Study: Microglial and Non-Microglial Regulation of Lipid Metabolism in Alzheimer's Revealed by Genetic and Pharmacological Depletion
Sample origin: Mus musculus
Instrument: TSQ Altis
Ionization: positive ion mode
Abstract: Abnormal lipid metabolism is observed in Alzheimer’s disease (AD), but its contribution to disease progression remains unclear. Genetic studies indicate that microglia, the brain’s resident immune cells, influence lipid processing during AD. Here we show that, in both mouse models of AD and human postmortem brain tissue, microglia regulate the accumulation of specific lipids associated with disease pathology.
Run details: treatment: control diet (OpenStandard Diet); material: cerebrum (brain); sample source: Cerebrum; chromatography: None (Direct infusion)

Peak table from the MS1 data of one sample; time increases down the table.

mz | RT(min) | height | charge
709.7 | 0.80 | 1.7e5 | -
506.8 | 0.80 | 1.6e5 | -
997.0 | 0.80 | 8.3e4 | -
687.1 | 0.82 | 1.6e5 | -
981.5 | 0.82 | 8.9e4 | -
535.6 | 0.82 | 8.7e4 | -
904.0 | 0.82 | 7.0e4 | -
584.5 | 0.83 | 3.1e5 | -
552.2 | 0.83 | 1.8e5 | -
786.3 | 0.83 | 1.6e5 | -
622.6 | 0.83 | 1.5e5 | -
839.2 | 0.83 | 1.5e5 | -
853.2 | 0.83 | 9.8e4 | -
888.3 | 0.83 | 8.3e4 | -
567.8 | 0.85 | 1.8e5 | -
942.2 | 0.85 | 8.7e4 | -
964.6 | 0.85 | 7.7e4 | -
653.2 | 0.87 | 3.3e5 | -
732.2 | 0.87 | 2.4e5 | -
548.9 | 0.87 | 1.8e5 | -
652.3 | 0.87 | 1.7e5 | -
940.2 | 0.89 | 2.9e5 | -
712.7 | 0.89 | 2.3e5 | -
651.1 | 0.89 | 1.6e5 | -
802.3 | 0.89 | 1.5e5 | -
899.3 | 0.89 | 1.1e5 | -
538.6 | 0.90 | 2.8e5 | -
537.1 | 0.90 | 2.6e5 | -
626.8 | 0.90 | 2.4e5 | -
773.7 | 0.90 | 1.3e5 | -
988.5 | 0.92 | 1.5e5 | -
713.5 | 0.94 | 4.6e5 | -
861.8 | 0.94 | 2.2e5 | -
854.7 | 0.97 | 2.6e5 | -
